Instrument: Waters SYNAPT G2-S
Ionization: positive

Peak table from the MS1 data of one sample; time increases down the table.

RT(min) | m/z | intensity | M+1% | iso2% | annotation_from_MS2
0.56 | 144.993 | 7.2e3 | - | - |
0.62 | 170.093 | 4.4e4 | - | - |
0.62 | 130.087 | 3.9e3 | - | - |
0.62 | 100.076 | 3.2e3 | - | - |
0.70 | 114.067 | 1.9e5 | - | - |
0.70 | 160.098 | 1.5e5 | - | - |
0.70 | 141.066 | 4.6e4 | - | - |
0.70 | 118.087 | 1.6e4 | - | - |
0.70 | 332.095 | 2.2e3 | - | - |
0.76 | 144.103 | 1.3e6 | 6 | - |
0.76 | 212.103 | 4.3e4 | - | - |
0.76 | 124.088 | 1.3e4 | - | - |
0.76 | 214.996 | 1.0e4 | - | - |
0.76 | 164.921 | 1.0e4 | - | - |
0.76 | 180.895 | 7.6e3 | - | - |
0.76 | 391.048 | 6.6e3 | - | - |
0.76 | 110.061 | 4.7e3 | - | - |
0.76 | 102.056 | 2.3e3 | - | - |
0.76 | 123.056 | 1.7e3 | - | - |
0.84 | 215.016 | 1.1e5 | 6 | 2 |
0.84 | 153.066 | 4.0e4 | - | - |
0.84 | 144.066 | 2.1e4 | - | - |
0.84 | 375.053 | 2.0e4 | 13 | - |
0.84 | 130.050 | 1.3e4 | - | - |
0.84 | 141.041 | 1.0e4 | - | - |
0.84 | 111.009 | 9.9e3 | - | - |
0.84 | 182.080 | 8.0e3 | - | - |
0.84 | 136.076 | 7.4e3 | - | - |
0.84 | 142.939 | 7.1e3 | - | - |
0.84 | 344.059 | 7.0e3 | - | - |
0.84 | 184.058 | 5.3e3 | - | - |
0.84 | 142.087 | 5.2e3 | - | - |
0.84 | 139.051 | 5.1e3 | - | - |
0.84 | 126.055 | 4.4e3 | - | - |
0.84 | 203.139 | 4.2e3 | - | - |
0.84 | 124.076 | 3.5e3 | - | - |
0.84 | 169.061 | 3.3e3 | - | - |
0.84 | 112.040 | 3.1e3 | - | - |
0.84 | 152.071 | 3.0e3 | - | - |
0.84 | 128.071 | 2.9e3 | - | - |
0.84 | 317.050 | 2.7e3 | - | - |
0.84 | 407.042 | 2.4e3 | - | - |
0.84 | 122.026 | 2.3e3 | - | - |
0.84 | 125.072 | 2.3e3 | - | - |
0.84 | 114.055 | 2.1e3 | - | - |
0.84 | 217.155 | 2.0e3 | - | - |
0.84 | 329.047 | 2.0e3 | - | - |
0.84 | 159.029 | 1.9e3 | - | - |
0.84 | 170.081 | 1.9e3 | - | - |
0.84 | 112.051 | 1.8e3 | - | - |
0.84 | 187.108 | 1.8e3 | - | - |
0.84 | 196.061 | 1.6e3 | - | - |
0.84 | 206.045 | 1.6e3 | - | - |
0.84 | 198.075 | 1.5e3 | - | - |
0.90 | 406.990 | 3.1e4 | 16 | - |
0.90 | 129.019 | 2.5e4 | 6 | - |
0.90 | 196.013 | 2.4e4 | - | - |
0.90 | 141.019 | 2.1e4 | 8 | - |
0.90 | 177.040 | 1.1e4 | - | - |
0.90 | 113.024 | 8.4e3 | - | - |
0.90 | 488.987 | 7.0e3 | - | - |
0.90 | 312.955 | 5.1e3 | - | - |
0.90 | 330.997 | 5.0e3 | - | - |
0.90 | 405.984 | 4.5e3 | - | - |
0.90 | 214.987 | 3.3e3 | - | - |
0.90 | 193.930 | 2.2e3 | - | - |
0.90 | 230.959 | 2.0e3 | - | - |
0.90 | 123.008 | 2.0e3 | - | - |
0.90 | 223.964 | 2.0e3 | - | - |
0.90 | 404.997 | 1.9e3 | - | - |
0.90 | 185.103 | 1.9e3 | - | - |
0.98 | 367.150 | 1.2e4 | - | - |
0.98 | 407.013 | 6.5e3 | - | - |
0.98 | 377.988 | 6.5e3 | - | - |
0.98 | 236.999 | 6.4e3 | - | - |
0.98 | 393.982 | 5.0e3 | - | - |
0.98 | 423.008 | 4.8e3 | - | - |
0.98 | 421.978 | 4.4e3 | - | - |
0.98 | 504.978 | 3.9e3 | - | - |
0.98 | 204.010 | 2.1e3 | - | - |
0.98 | 583.044 | 1.6e3 | - | - |
0.98 | 172.003 | 1.5e3 | - | - |
1.04 | 262.129 | 7.1e3 | - | - |
1.04 | 201.956 | 6.3e3 | - | - |
1.04 | 231.145 | 3.0e3 | - | - |
1.04 | 319.089 | 1.8e3 | - | - |
1.10 | 146.082 | 1.6e4 | - | - |
1.10 | 289.055 | 6.0e3 | - | - |
1.10 | 139.003 | 5.3e3 | - | - |
1.10 | 311.037 | 4.7e3 | - | - |
1.10 | 199.108 | 3.1e3 | - | - |
1.10 | 202.119 | 3.0e3 | - | - |
1.10 | 212.053 | 2.0e3 | - | - |
1.10 | 181.097 | 1.9e3 | - | - |
1.10 | 384.115 | 1.6e3 | 21 | - |
1.10 | 157.014 | 1.6e3 | - | - |
1.18 | 241.155 | 1.6e4 | - | - |
1.18 | 122.097 | 4.9e3 | - | - |
1.18 | 231.084 | 4.6e3 | - | - |
1.18 | 136.076 | 4.6e3 | - | - |
1.18 | 247.129 | 4.5e3 | - | - |
1.18 | 204.134 | 3.2e3 | - | - |
1.18 | 160.109 | 3.2e3 | - | - |
1.18 | 180.103 | 2.4e3 | - | - |
1.18 | 290.159 | 2.3e3 | - | - |
1.18 | 306.002 | 1.9e3 | - | - |
1.18 | 252.073 | 1.9e3 | - | - |
1.18 | 116.108 | 1.8e3 | - | - |
1.24 | 262.038 | 6.2e3 | - | - |
1.24 | 185.067 | 4.9e3 | - | - |
1.24 | 284.020 | 4.7e3 | - | - |
1.24 | 157.072 | 3.5e3 | - | - |
1.24 | 204.064 | 2.1e3 | - | - |
1.24 | 325.053 | 2.1e3 | - | - |
1.24 | 227.078 | 1.8e3 | - | - |
1.31 | 245.161 | 6.0e3 | - | - |
1.37 | 136.040 | 7.1e3 | - | - |
1.37 | 339.032 | 2.7e3 | - | - |
1.37 | 136.062 | 2.1e3 | - | - |
1.37 | 136.932 | 2.0e3 | - | - |
1.37 | 156.139 | 1.7e3 | - | - |
1.45 | 153.066 | 6.9e4 | 7 | - |
1.45 | 174.124 | 1.6e4 | - | - |
1.45 | 144.066 | 8.7e3 | - | - |
1.45 | 218.081 | 5.0e3 | - | - |
1.45 | 330.060 | 3.9e3 | - | - |
1.45 | 326.087 | 3.6e3 | - | - |
1.45 | 173.079 | 2.7e3 | - | - |
1.45 | 187.058 | 2.4e3 | - | - |
1.45 | 164.108 | 2.3e3 | - | - |
1.51 | 182.068 | 1.0e4 | - | - |
1.51 | 166.050 | 2.5e3 | - | - |
1.51 | 184.060 | 2.1e3 | - | - |
1.56 | 276.144 | 1.3e4 | 17 | - |
1.56 | 343.063 | 8.5e3 | - | - |
1.56 | 239.101 | 7.7e3 | - | - |
1.56 | 257.113 | 4.1e3 | - | - |
1.56 | 167.032 | 1.6e3 | - | - |
1.56 | 145.050 | 1.5e3 | - | - |
1.64 | 260.149 | 1.2e4 | - | - |
1.64 | 155.057 | 7.5e3 | - | - |
1.64 | 218.139 | 5.5e3 | - | - |
1.64 | 203.082 | 5.4e3 | - | - |
1.64 | 407.116 | 4.2e3 | - | - |
1.64 | 175.087 | 2.8e3 | - | - |
1.64 | 140.070 | 2.6e3 | - | - |
1.64 | 242.047 | 2.4e3 | - | - |
1.64 | 377.141 | 2.0e3 | - | - |
1.70 | 180.089 | 1.9e4 | - | - |
1.70 | 262.166 | 6.3e3 | - | - |
1.70 | 150.092 | 6.2e3 | - | - |
1.70 | 148.040 | 2.7e3 | - | - |
1.70 | 312.130 | 1.8e3 | - | - |
1.70 | 137.988 | 1.5e3 | - | - |
1.78 | 167.057 | 8.2e5 | - | - |
1.78 | 217.105 | 7.8e3 | - | - |
1.78 | 227.103 | 6.4e3 | - | - |
1.78 | 346.223 | 5.7e3 | - | - |
1.78 | 181.050 | 3.9e3 | - | - |
1.78 | 206.081 | 2.7e3 | - | - |
1.78 | 172.096 | 2.6e3 | - | - |
1.78 | 180.102 | 1.8e3 | - | - |
1.78 | 334.186 | 1.8e3 | - | - |
1.84 | 120.082 | 6.8e4 | - | - | C8H10N+
1.84 | 154.051 | 2.8e4 | - | - |
1.84 | 185.104 | 2.0e4 | - | - |
1.84 | 253.117 | 1.3e4 | - | - |
1.84 | 290.160 | 1.2e4 | - | - |
1.84 | 256.118 | 1.2e4 | - | - |
1.84 | 166.086 | 1.1e4 | - | - |
1.84 | 181.097 | 8.2e3 | - | - |
1.84 | 169.098 | 7.9e3 | - | - |
1.84 | 118.087 | 7.6e3 | - | - |
1.84 | 164.108 | 4.7e3 | - | - |
1.84 | 226.119 | 4.5e3 | - | - |
1.84 | 288.123 | 3.9e3 | - | - |
1.84 | 138.092 | 3.4e3 | - | - |
1.84 | 247.108 | 3.1e3 | - | - |
1.84 | 163.087 | 3.0e3 | - | - |
1.84 | 125.024 | 2.8e3 | - | - |
1.84 | 204.067 | 2.7e3 | - | - |
1.84 | 196.097 | 2.7e3 | - | - |
1.84 | 178.123 | 2.5e3 | - | - |
1.84 | 209.093 | 2.4e3 | - | - |
1.84 | 224.091 | 2.4e3 | - | - |
1.84 | 201.075 | 2.1e3 | - | - |
1.84 | 212.092 | 2.1e3 | - | - |
1.84 | 279.094 | 2.0e3 | - | - |
1.84 | 163.061 | 1.7e3 | - | - |
1.84 | 125.071 | 1.7e3 | - | - |
1.84 | 303.071 | 1.6e3 | - | - |
1.84 | 182.118 | 1.6e3 | - | - |
1.92 | 197.067 | 1.9e5 | - | - |
1.92 | 302.160 | 6.4e4 | - | - |
1.92 | 174.092 | 1.7e4 | - | - |
1.92 | 303.095 | 1.3e4 | 18 | - |
1.92 | 129.055 | 1.3e4 | - | - |
1.92 | 140.046 | 1.3e4 | - | - |
1.92 | 401.141 | 8.3e3 | - | - |
1.92 | 152.033 | 7.4e3 | - | - |
